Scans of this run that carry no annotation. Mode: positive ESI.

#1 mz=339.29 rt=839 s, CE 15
* 69.07[29]
* 81.07[16]
* 93.07[60]
* 95.09[40]
* 98.59[15]
* 105.07[18]
* 121.10[16]
* 134.10[23]
* 135.12[20]
* 160.99[18]
* 185.08[20]
* 241.70[16]
* 244.10[37]
* 247.25[16]
* 293.20[16]
* 309.68[29]
* 339.30[100]
* 339.31[27]

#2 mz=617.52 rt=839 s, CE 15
* 77.04[2]
* 111.12[1]
* 155.09[1]
* 265.28[2]
* 268.77[1]
* 296.16[1]
* 313.28[2]
* 314.07[1]
* 339.29[1]
* 339.30[2]
* 340.29[2]
* 427.19[1]
* 523.36[2]
* 575.11[3]
* 592.84[2]
* 617.52[100]
* 617.55[1]
* 617.57[1]

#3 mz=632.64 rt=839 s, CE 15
* 252.27[7]
* 264.27[100]
* 265.28[23]
* 266.28[3]
* 282.28[13]
* 283.29[3]
* 368.39[3]
* 615.64[3]
* 632.64[17]

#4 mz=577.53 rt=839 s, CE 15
* 67.06[2]
* 81.07[4]
* 85.10[1]
* 93.07[2]
* 95.09[2]
* 95.09[1]
* 97.10[2]
* 109.10[2]
* 121.10[2]
* 135.12[2]
* 149.14[1]
* 171.14[1]
* 241.15[1]
* 265.26[1]
* 265.26[1]
* 364.62[1]
* 577.50[1]
* 577.53[100]

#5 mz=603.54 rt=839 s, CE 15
* 81.07[3]
* 93.07[3]
* 95.09[2]
* 107.09[2]
* 109.10[2]
* 121.10[3]
* 124.08[2]
* 192.05[2]
* 247.24[2]
* 264.07[3]
* 264.27[3]
* 265.25[4]
* 313.28[1]
* 341.09[3]
* 579.00[2]
* 603.32[2]
* 603.36[1]
* 603.54[100]

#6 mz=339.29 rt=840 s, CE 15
* 79.06[63]
* 95.09[92]
* 97.07[52]
* 105.07[45]
* 117.07[44]
* 122.11[85]
* 123.12[67]
* 147.10[53]
* 187.10[45]
* 190.09[60]
* 204.12[55]
* 205.20[64]
* 253.14[59]
* 301.06[74]
* 321.16[66]
* 339.18[64]
* 339.28[100]
* 339.30[100]

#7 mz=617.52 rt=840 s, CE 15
* 131.04[2]
* 223.15[1]
* 225.17[1]
* 227.21[2]
* 263.24[2]
* 264.27[1]
* 265.25[1]
* 265.27[1]
* 350.61[3]
* 361.17[2]
* 364.32[1]
* 376.68[1]
* 470.22[2]
* 478.68[1]
* 538.77[2]
* 575.11[2]
* 617.52[100]
* 617.55[2]

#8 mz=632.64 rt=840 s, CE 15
* 252.27[7]
* 264.27[100]
* 265.28[20]
* 266.28[3]
* 282.28[10]
* 283.29[3]
* 614.63[3]
* 615.64[2]
* 632.64[21]

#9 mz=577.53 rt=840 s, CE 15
* 81.07[3]
* 83.09[2]
* 93.07[3]
* 95.09[5]
* 109.10[3]
* 121.07[1]
* 121.10[3]
* 135.12[2]
* 137.14[2]
* 149.14[1]
* 265.25[2]
* 265.26[1]
* 313.28[1]
* 326.38[2]
* 437.71[2]
* 577.41[2]
* 577.53[100]
* 577.55[1]

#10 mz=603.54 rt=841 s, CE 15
* 79.06[2]
* 83.09[2]
* 95.09[6]
* 96.09[4]
* 97.10[3]
* 109.10[2]
* 135.12[7]
* 247.24[4]
* 264.07[4]
* 265.26[2]
* 266.26[2]
* 313.27[2]
* 323.09[3]
* 333.17[5]
* 342.10[2]
* 375.39[2]
* 575.11[6]
* 603.54[100]

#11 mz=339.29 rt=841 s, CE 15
* 95.09[21]
* 107.09[34]
* 109.10[16]
* 121.10[19]
* 140.08[15]
* 150.11[32]
* 167.15[20]
* 185.13[15]
* 187.09[16]
* 213.88[25]
* 221.13[18]
* 232.97[17]
* 245.23[16]
* 250.14[14]
* 271.00[21]
* 296.13[19]
* 325.22[25]
* 339.29[100]

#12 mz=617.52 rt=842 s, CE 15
* 65.56[3]
* 97.10[2]
* 189.13[2]
* 248.04[2]
* 261.13[3]
* 264.27[4]
* 265.27[3]
* 267.46[2]
* 280.15[2]
* 281.82[3]
* 340.29[4]
* 361.27[3]
* 371.85[2]
* 385.13[2]
* 523.36[2]
* 617.35[3]
* 617.43[2]
* 617.52[100]

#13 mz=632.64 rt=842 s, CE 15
* 252.27[8]
* 253.27[2]
* 264.27[100]
* 265.27[17]
* 282.28[8]
* 614.63[4]
* 632.64[16]

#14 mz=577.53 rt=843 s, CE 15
* 67.06[2]
* 81.07[3]
* 83.09[2]
* 95.09[2]
* 97.10[2]
* 135.12[2]
* 151.15[2]
* 201.12[1]
* 247.25[1]
* 265.25[2]
* 367.84[1]
* 559.51[1]
* 570.19[1]
* 577.27[1]
* 577.39[1]
* 577.53[100]
* 577.56[1]
* 577.61[1]

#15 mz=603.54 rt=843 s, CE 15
* 67.05[3]
* 81.07[3]
* 93.07[3]
* 107.09[2]
* 119.09[3]
* 121.10[2]
* 123.08[2]
* 192.04[3]
* 192.05[2]
* 247.25[2]
* 252.27[2]
* 264.07[4]
* 265.26[5]
* 275.13[2]
* 341.10[10]
* 538.16[2]
* 543.24[2]
* 603.54[100]

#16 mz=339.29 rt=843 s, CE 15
* 83.09[17]
* 97.97[21]
* 104.05[17]
* 105.07[16]
* 110.08[19]
* 111.08[13]
* 121.10[33]
* 125.10[32]
* 134.07[19]
* 149.08[16]
* 157.00[13]
* 188.10[14]
* 207.03[18]
* 218.99[16]
* 247.24[17]
* 265.28[13]
* 277.08[16]
* 339.29[100]

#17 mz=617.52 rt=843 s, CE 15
* 123.11[1]
* 180.89[1]
* 189.13[3]
* 237.22[2]
* 265.25[1]
* 303.94[1]
* 309.04[1]
* 339.30[1]
* 363.23[1]
* 369.26[1]
* 371.18[2]
* 499.08[1]
* 517.55[1]
* 553.83[2]
* 575.11[2]
* 617.52[100]
* 617.66[2]
* 617.89[1]

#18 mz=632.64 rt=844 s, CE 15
* 252.27[8]
* 264.27[100]
* 265.28[23]
* 282.28[8]
* 283.29[3]
* 614.63[2]
* 614.64[2]
* 632.64[19]

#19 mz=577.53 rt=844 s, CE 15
* 67.05[2]
* 69.07[2]
* 81.07[5]
* 91.61[2]
* 93.07[2]
* 95.09[4]
* 109.11[2]
* 135.12[2]
* 178.16[3]
* 247.24[2]
* 265.00[2]
* 265.26[3]
* 276.21[2]
* 436.93[2]
* 567.44[2]
* 577.34[2]
* 577.50[2]
* 577.53[100]

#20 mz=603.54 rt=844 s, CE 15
* 77.04[2]
* 81.07[6]
* 83.09[2]
* 93.07[3]
* 95.09[2]
* 107.09[2]
* 109.10[4]
* 135.12[2]
* 137.49[2]
* 149.13[2]
* 163.15[2]
* 192.04[2]
* 264.07[4]
* 265.26[2]
* 277.23[2]
* 293.21[2]
* 341.10[7]
* 603.54[100]

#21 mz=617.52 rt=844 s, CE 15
* 107.06[1]
* 136.10[1]
* 137.06[1]
* 162.10[1]
* 227.21[1]
* 261.13[2]
* 264.27[2]
* 265.28[2]
* 313.28[1]
* 432.24[1]
* 478.58[2]
* 523.37[1]
* 530.33[1]
* 551.08[1]
* 568.27[2]
* 575.11[2]
* 617.52[100]
* 617.55[1]

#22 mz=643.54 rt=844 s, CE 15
* 145.11[1]
* 149.14[1]
* 230.13[1]
* 346.20[1]
* 353.14[1]
* 383.86[1]
* 385.06[1]
* 482.17[1]
* 497.70[1]
* 533.83[1]
* 564.14[1]
* 586.66[1]
* 600.49[1]
* 601.46[1]
* 643.34[1]
* 643.43[2]
* 643.48[1]
* 643.53[100]

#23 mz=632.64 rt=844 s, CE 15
* 252.27[8]
* 264.27[100]
* 265.28[21]
* 282.28[13]
* 283.29[3]
* 614.64[2]
* 615.64[2]
* 632.64[25]

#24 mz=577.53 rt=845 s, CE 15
* 67.06[1]
* 81.07[1]
* 95.08[1]
* 95.09[3]
* 109.10[1]
* 121.10[3]
* 123.11[1]
* 135.12[4]
* 181.16[1]
* 206.20[1]
* 247.25[2]
* 265.25[4]
* 314.28[1]
* 392.93[1]
* 445.03[1]
* 577.21[1]
* 577.43[2]
* 577.53[100]

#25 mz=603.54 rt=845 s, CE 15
* 93.07[3]
* 107.09[2]
* 121.10[2]
* 135.12[3]
* 192.04[4]
* 193.05[2]
* 207.22[2]
* 210.06[3]
* 212.14[4]
* 264.07[2]
* 265.26[4]
* 293.21[2]
* 341.10[4]
* 342.10[2]
* 495.28[2]
* 603.46[2]
* 603.49[3]
* 603.54[100]

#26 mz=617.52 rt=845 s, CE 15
* 71.29[1]
* 93.07[1]
* 167.09[1]
* 184.89[1]
* 193.10[1]
* 264.27[2]
* 276.22[1]
* 314.28[1]
* 339.30[2]
* 393.97[1]
* 436.29[1]
* 481.56[1]
* 501.13[1]
* 563.01[1]
* 575.10[2]
* 597.47[1]
* 600.49[1]
* 617.52[100]

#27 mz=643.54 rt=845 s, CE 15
* 71.05[1]
* 145.10[1]
* 275.16[1]
* 278.29[4]
* 319.29[1]
* 339.29[3]
* 341.31[2]
* 384.06[2]
* 396.94[1]
* 481.40[1]
* 484.15[1]
* 504.30[1]
* 616.61[2]
* 643.33[3]
* 643.34[2]
* 643.42[2]
* 643.47[1]
* 643.53[100]

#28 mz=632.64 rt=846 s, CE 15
* 252.27[6]
* 264.27[100]
* 265.28[20]
* 282.28[12]
* 283.29[3]
* 614.64[4]
* 615.63[2]
* 632.64[18]

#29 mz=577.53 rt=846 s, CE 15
* 67.05[2]
* 71.82[1]
* 81.07[2]
* 95.09[3]
* 97.11[1]
* 109.10[5]
* 111.12[1]
* 121.10[2]
* 135.12[2]
* 139.11[1]
* 218.15[1]
* 239.24[3]
* 247.25[2]
* 265.26[5]
* 266.26[1]
* 321.28[1]
* 448.18[1]
* 577.53[100]

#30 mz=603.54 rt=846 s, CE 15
* 93.07[2]
* 95.27[2]
* 107.09[3]
* 109.10[2]
* 121.10[2]
* 135.12[5]
* 178.34[2]
* 192.05[2]
* 247.25[4]
* 264.06[5]
* 265.26[6]
* 310.98[2]
* 341.10[2]
* 439.21[2]
* 529.51[2]
* 550.19[2]
* 603.33[2]
* 603.54[100]

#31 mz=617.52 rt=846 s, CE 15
* 93.07[1]
* 200.54[1]
* 204.11[1]
* 215.03[1]
* 222.76[1]
* 223.14[1]
* 265.26[3]
* 265.28[1]
* 313.28[2]
* 321.25[1]
* 335.26[2]
* 361.28[4]
* 417.14[1]
* 505.97[1]
* 575.11[4]
* 576.12[1]
* 600.49[1]
* 617.52[100]

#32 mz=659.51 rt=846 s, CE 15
* 60.05[8]
* 115.08[7]
* 124.97[6]
* 138.99[10]
* 221.14[6]
* 405.23[5]
* 495.27[8]
* 524.27[8]
* 525.33[7]
* 534.08[5]
* 536.64[5]
* 543.45[8]
* 629.92[6]
* 630.47[6]
* 633.67[9]
* 643.56[7]
* 659.51[100]
* 659.55[8]

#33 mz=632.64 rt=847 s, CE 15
* 252.27[9]
* 264.27[100]
* 265.28[23]
* 266.28[2]
* 282.28[15]
* 283.29[3]
* 368.39[3]
* 602.64[4]
* 614.63[4]
* 632.64[23]

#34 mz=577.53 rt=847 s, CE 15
* 77.04[1]
* 93.07[2]
* 95.09[4]
* 96.09[1]
* 107.09[4]
* 113.06[1]
* 121.11[1]
* 136.32[1]
* 149.13[2]
* 227.21[2]
* 264.67[1]
* 294.17[1]
* 337.17[1]
* 387.63[1]
* 562.46[2]
* 569.52[1]
* 573.57[1]
* 577.53[100]

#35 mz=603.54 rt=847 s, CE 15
* 81.07[3]
* 95.09[4]
* 109.10[2]
* 109.11[1]
* 109.58[2]
* 135.12[4]
* 163.15[2]
* 247.24[3]
* 252.27[3]
* 264.07[3]
* 265.26[3]
* 293.29[2]
* 301.71[2]
* 341.10[5]
* 365.21[2]
* 493.30[2]
* 575.11[5]
* 603.54[100]

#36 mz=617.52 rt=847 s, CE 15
* 121.10[1]
* 137.10[1]
* 149.08[2]
* 191.04[1]
* 227.21[1]
* 247.25[2]
* 265.28[2]
* 339.29[3]
* 389.29[1]
* 461.40[1]
* 464.56[1]
* 574.91[1]
* 575.10[2]
* 578.12[1]
* 617.29[2]
* 617.32[1]
* 617.48[1]
* 617.52[100]

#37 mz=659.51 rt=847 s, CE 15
* 105.07[5]
* 180.90[8]
* 227.20[5]
* 227.22[5]
* 237.23[5]
* 292.30[6]
* 337.04[5]
* 351.23[5]
* 412.99[5]
* 471.66[5]
* 495.27[9]
* 495.28[6]
* 542.11[5]
* 551.34[8]
* 613.34[5]
* 636.02[6]
* 659.30[8]
* 659.51[100]

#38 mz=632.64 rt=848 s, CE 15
* 252.27[10]
* 264.27[100]
* 265.28[22]
* 282.28[12]
* 283.28[2]
* 614.63[4]
* 632.64[17]

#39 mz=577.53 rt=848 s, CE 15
* 67.06[2]
* 69.07[2]
* 81.07[3]
* 83.09[1]
* 91.06[1]
* 93.07[2]
* 95.09[4]
* 141.11[1]
* 240.24[1]
* 247.25[2]
* 249.25[1]
* 265.26[2]
* 327.07[1]
* 453.34[1]
* 492.99[1]
* 499.17[1]
* 577.43[1]
* 577.53[100]

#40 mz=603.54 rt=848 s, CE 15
* 67.06[4]
* 81.07[5]
* 95.09[6]
* 107.09[4]
* 109.10[7]
* 135.12[4]
* 192.05[6]
* 252.27[3]
* 264.06[2]
* 265.26[3]
* 339.17[2]
* 339.29[3]
* 341.10[3]
* 342.10[3]
* 510.70[3]
* 513.38[3]
* 603.47[3]
* 603.54[100]

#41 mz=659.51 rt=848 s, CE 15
* 105.07[8]
* 120.09[6]
* 149.10[10]
* 186.11[9]
* 227.21[9]
* 307.89[8]
* 393.22[8]
* 418.11[9]
* 524.58[10]
* 551.34[12]
* 644.56[7]
* 647.87[7]
* 649.28[6]
* 659.38[6]
* 659.40[14]
* 659.42[9]
* 659.51[100]
* 659.60[8]

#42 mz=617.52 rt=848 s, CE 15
* 109.10[1]
* 129.05[1]
* 180.12[1]
* 227.20[1]
* 265.28[1]
* 282.28[2]
* 295.09[1]
* 330.99[1]
* 339.30[2]
* 366.19[1]
* 439.35[1]
* 482.51[2]
* 523.37[1]
* 551.23[2]
* 552.86[1]
* 617.42[1]
* 617.52[100]
* 617.56[3]

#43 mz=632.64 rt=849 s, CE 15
* 246.15[2]
* 252.26[2]
* 252.27[9]
* 253.28[2]
* 264.27[100]
* 265.28[20]
* 282.28[16]
* 283.29[4]
* 602.63[2]
* 614.63[5]
* 615.64[3]
* 632.64[22]

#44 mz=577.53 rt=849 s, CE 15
* 67.06[2]
* 81.07[1]
* 83.09[2]
* 91.06[2]
* 93.07[2]
* 95.09[3]
* 106.06[1]
* 121.10[2]
* 123.12[1]
* 135.12[2]
* 149.14[2]
* 232.13[3]
* 247.24[1]
* 265.26[1]
* 524.17[1]
* 556.83[1]
* 577.50[1]
* 577.53[100]

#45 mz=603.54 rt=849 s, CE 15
* 79.05[4]
* 84.09[3]
* 91.06[3]
* 95.09[6]
* 97.10[2]
* 129.30[3]
* 135.12[7]
* 137.14[3]
* 149.13[3]
* 192.05[6]
* 264.06[4]
* 265.25[3]
* 265.28[3]
* 323.09[3]
* 341.10[10]
* 495.27[2]
* 603.46[3]
* 603.54[100]

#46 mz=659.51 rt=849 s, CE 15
* 85.11[16]
* 130.04[10]
* 227.20[15]
* 256.83[9]
* 266.28[9]
* 279.14[10]
* 311.30[11]
* 313.28[9]
* 437.18[9]
* 481.40[12]
* 495.27[14]
* 497.31[10]
* 551.33[20]
* 596.89[9]
* 643.56[13]
* 659.34[13]
* 659.51[100]
* 659.53[22]

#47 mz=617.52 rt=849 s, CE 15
* 69.07[1]
* 191.15[1]
* 216.12[1]
* 227.20[1]
* 264.28[2]
* 265.26[1]
* 313.28[1]
* 361.28[2]
* 383.04[1]
* 384.21[1]
* 498.79[1]
* 508.40[1]
* 520.04[1]
* 523.37[1]
* 524.49[1]
* 528.66[1]
* 617.48[1]
* 617.52[100]

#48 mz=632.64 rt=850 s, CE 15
* 252.27[10]
* 264.27[100]
* 265.28[13]
* 266.28[2]
* 282.28[12]
* 368.39[3]
* 602.64[3]
* 614.63[4]
* 632.64[22]

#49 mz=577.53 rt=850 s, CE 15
* 67.06[2]
* 81.07[2]
* 81.07[2]
* 95.09[5]
* 107.09[1]
* 109.10[3]
* 135.12[2]
* 139.11[1]
* 151.15[1]
* 169.83[3]
* 265.26[2]
* 334.25[2]
* 407.80[2]
* 434.20[1]
* 563.79[2]
* 567.76[2]
* 573.52[1]
* 577.53[100]

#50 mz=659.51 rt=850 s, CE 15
* 87.05[18]
* 135.12[16]
* 138.99[11]
* 163.11[12]
* 190.10[17]
* 242.93[13]
* 279.18[14]
* 327.08[15]
* 420.81[16]
* 439.20[11]
* 489.36[12]
* 504.08[13]
* 613.53[11]
* 643.55[13]
* 659.47[17]
* 659.50[100]
* 659.51[73]
* 659.55[12]

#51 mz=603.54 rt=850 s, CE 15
* 81.07[6]
* 121.10[4]
* 135.12[3]
* 145.10[3]
* 192.04[4]
* 247.24[3]
* 264.06[2]
* 265.26[10]
* 293.21[2]
* 309.17[2]
* 332.95[3]
* 341.09[5]
* 380.94[2]
* 393.39[2]
* 411.36[2]
* 603.23[2]
* 603.47[5]
* 603.54[100]

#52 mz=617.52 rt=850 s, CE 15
* 124.07[2]
* 137.42[2]
* 178.12[1]
* 183.10[1]
* 223.70[1]
* 227.20[2]
* 235.21[1]
* 261.13[2]
* 264.27[2]
* 281.08[2]
* 292.85[2]
* 531.13[1]
* 575.11[2]
* 597.50[1]
* 617.33[1]
* 617.47[1]
* 617.52[100]
* 617.91[1]

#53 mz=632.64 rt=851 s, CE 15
* 252.27[8]
* 264.27[100]
* 265.28[23]
* 282.28[12]
* 614.63[3]
* 632.64[21]

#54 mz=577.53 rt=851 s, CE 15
* 67.05[3]
* 71.09[2]
* 81.07[4]
* 95.09[2]
* 109.10[2]
* 121.10[3]
* 121.11[2]
* 122.11[1]
* 123.12[2]
* 135.12[2]
* 149.13[2]
* 199.17[1]
* 273.15[1]
* 314.28[2]
* 321.29[1]
* 403.00[2]
* 575.28[2]
* 577.53[100]

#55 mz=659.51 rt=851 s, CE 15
* 216.85[7]
* 227.21[12]
* 234.09[7]
* 301.26[9]
* 424.07[7]
* 431.25[8]
* 439.21[12]
* 455.40[8]
* 495.28[8]
* 507.38[7]
* 519.57[9]
* 590.97[7]
* 634.42[8]
* 643.55[11]
* 659.39[12]
* 659.46[9]
* 659.51[100]
* 659.53[26]

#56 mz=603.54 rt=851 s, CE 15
* 93.07[3]
* 95.09[4]
* 97.10[3]
* 109.10[3]
* 121.10[4]
* 149.13[4]
* 192.04[3]
* 248.24[2]
* 264.06[5]
* 264.27[3]
* 265.26[8]
* 323.09[4]
* 339.30[2]
* 340.30[3]
* 341.10[3]
* 603.32[3]
* 603.54[100]
* 603.92[3]

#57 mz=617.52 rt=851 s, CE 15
* 69.07[1]
* 124.31[1]
* 128.87[2]
* 216.13[1]
* 229.22[1]
* 283.27[1]
* 332.05[1]
* 342.11[1]
* 427.30[2]
* 453.79[1]
* 539.03[1]
* 554.43[1]
* 555.70[1]
* 575.55[1]
* 576.10[1]
* 600.47[1]
* 604.25[1]
* 617.52[100]

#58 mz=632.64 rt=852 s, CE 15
* 252.27[7]
* 264.27[100]
* 265.28[19]
* 282.28[12]
* 283.29[5]
* 632.64[17]

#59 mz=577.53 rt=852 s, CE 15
* 81.07[2]
* 93.07[1]
* 95.09[2]
* 107.09[1]
* 109.10[5]
* 121.10[3]
* 125.10[1]
* 181.24[1]
* 234.82[1]
* 247.24[2]
* 313.27[2]
* 321.03[1]
* 328.69[1]
* 404.12[1]
* 427.74[1]
* 577.32[2]
* 577.45[1]
* 577.53[100]

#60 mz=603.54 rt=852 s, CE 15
* 81.07[3]
* 95.09[5]
* 97.10[3]
* 107.09[3]
* 121.10[2]
* 135.12[3]
* 137.14[2]
* 192.05[3]
* 236.31[3]
* 250.21[2]
* 264.07[2]
* 265.26[3]
* 293.22[4]
* 313.28[2]
* 339.30[3]
* 341.10[5]
* 397.79[3]
* 603.54[100]

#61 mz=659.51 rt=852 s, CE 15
* 83.07[10]
* 149.08[9]
* 264.27[15]
* 313.79[9]
* 364.18[12]
* 439.20[12]
* 439.22[11]
* 442.42[8]
* 461.34[7]
* 495.27[24]
* 528.23[8]
* 531.45[11]
* 607.40[20]
* 634.59[7]
* 659.41[15]
* 659.50[48]
* 659.51[100]
* 659.68[9]

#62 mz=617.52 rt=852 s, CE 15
* 123.12[1]
* 249.15[1]
* 250.26[1]
* 257.25[1]
* 264.27[2]
* 336.27[1]
* 339.29[1]
* 353.05[1]
* 367.00[1]
* 376.56[2]
* 399.45[3]
* 476.20[1]
* 476.36[2]
* 523.38[1]
* 529.51[1]
* 575.11[2]
* 588.87[1]
* 617.52[100]

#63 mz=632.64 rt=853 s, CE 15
* 252.27[8]
* 264.27[100]
* 265.28[25]
* 282.28[16]
* 368.39[2]
* 614.63[4]
* 615.64[3]
* 632.64[21]

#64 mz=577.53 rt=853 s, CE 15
* 81.07[6]
* 93.07[4]
* 95.09[2]
* 107.09[2]
* 109.10[1]
* 135.12[2]
* 151.06[2]
* 179.18[1]
* 179.31[1]
* 182.26[1]
* 239.24[1]
* 247.24[3]
* 265.25[4]
* 268.37[2]
* 334.83[1]
* 355.07[2]
* 561.45[1]
* 577.53[100]

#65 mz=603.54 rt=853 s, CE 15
* 67.05[4]
* 81.07[5]
* 95.09[6]
* 107.09[6]
* 109.10[3]
* 123.12[3]
* 211.48[2]
* 222.05[4]
* 247.25[3]
* 264.06[3]
* 264.27[3]
* 265.26[4]
* 267.27[3]
* 341.10[4]
* 514.87[3]
* 575.12[3]
* 575.72[3]
* 603.54[100]

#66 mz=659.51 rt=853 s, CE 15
* 114.11[9]
* 216.84[8]
* 227.19[9]
* 228.21[11]
* 251.13[9]
* 314.12[8]
* 383.14[13]
* 439.20[10]
* 495.26[35]
* 495.27[31]
* 504.26[9]
* 515.48[14]
* 616.36[22]
* 624.13[11]
* 630.74[11]
* 644.54[19]
* 659.50[20]
* 659.51[100]

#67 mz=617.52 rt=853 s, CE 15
* 109.10[1]
* 119.09[1]
* 189.13[1]
* 249.16[1]
* 261.13[2]
* 314.28[1]
* 327.21[1]
* 354.37[1]
* 371.16[1]
* 447.37[1]
* 513.84[1]
* 524.12[1]
* 575.10[1]
* 575.11[2]
* 602.50[1]
* 617.42[1]
* 617.48[2]
* 617.52[100]

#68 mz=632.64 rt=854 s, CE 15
* 82.07[2]
* 252.27[9]
* 264.27[100]
* 265.28[18]
* 282.28[10]
* 283.29[3]
* 614.63[3]
* 632.64[19]

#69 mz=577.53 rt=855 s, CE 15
* 81.07[3]
* 93.07[3]
* 95.09[3]
* 107.09[3]
* 109.10[3]
* 171.14[2]
* 174.08[2]
* 174.14[2]
* 199.17[3]
* 220.99[2]
* 247.25[2]
* 282.10[2]
* 306.09[2]
* 341.10[2]
* 445.74[2]
* 475.60[2]
* 560.29[2]
* 577.53[100]

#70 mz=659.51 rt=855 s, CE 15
* 138.99[11]
* 155.08[7]
* 160.09[12]
* 173.13[9]
* 227.20[9]
* 264.27[14]
* 267.16[9]
* 299.19[8]
* 383.14[8]
* 391.27[8]
* 439.21[15]
* 468.09[10]
* 495.27[14]
* 527.30[10]
* 609.14[9]
* 643.56[14]
* 659.49[19]
* 659.51[100]

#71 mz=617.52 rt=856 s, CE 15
* 83.09[2]
* 97.10[1]
* 103.57[2]
* 147.12[2]
* 211.01[1]
* 216.84[2]
* 264.27[4]
* 265.28[1]
* 291.24[2]
* 339.30[2]
* 361.27[2]
* 433.80[2]
* 437.82[2]
* 522.35[2]
* 523.36[3]
* 600.04[1]
* 617.45[2]
* 617.52[100]

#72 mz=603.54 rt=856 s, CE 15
* 67.06[5]
* 81.07[5]
* 92.06[3]
* 94.08[3]
* 97.10[3]
* 109.10[5]
* 149.13[4]
* 163.15[4]
* 166.09[3]
* 185.34[4]
* 192.05[4]
* 264.07[3]
* 265.26[6]
* 341.10[3]
* 447.32[3]
* 577.84[6]
* 603.44[3]
* 603.54[100]

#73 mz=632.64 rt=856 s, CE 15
* 252.27[12]
* 264.27[100]
* 265.27[6]
* 265.28[17]
* 282.28[13]
* 368.39[2]
* 632.63[10]
* 632.64[15]

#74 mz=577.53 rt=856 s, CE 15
* 55.05[1]
* 81.07[2]
* 95.09[5]
* 109.10[5]
* 121.10[1]
* 171.14[2]
* 187.08[1]
* 247.24[4]
* 264.27[1]
* 265.25[3]
* 388.21[1]
* 417.14[1]
* 428.32[1]
* 435.77[3]
* 469.22[2]
* 489.71[2]
* 567.37[2]
* 577.53[100]

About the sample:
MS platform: Waters SYNAPT G2-S
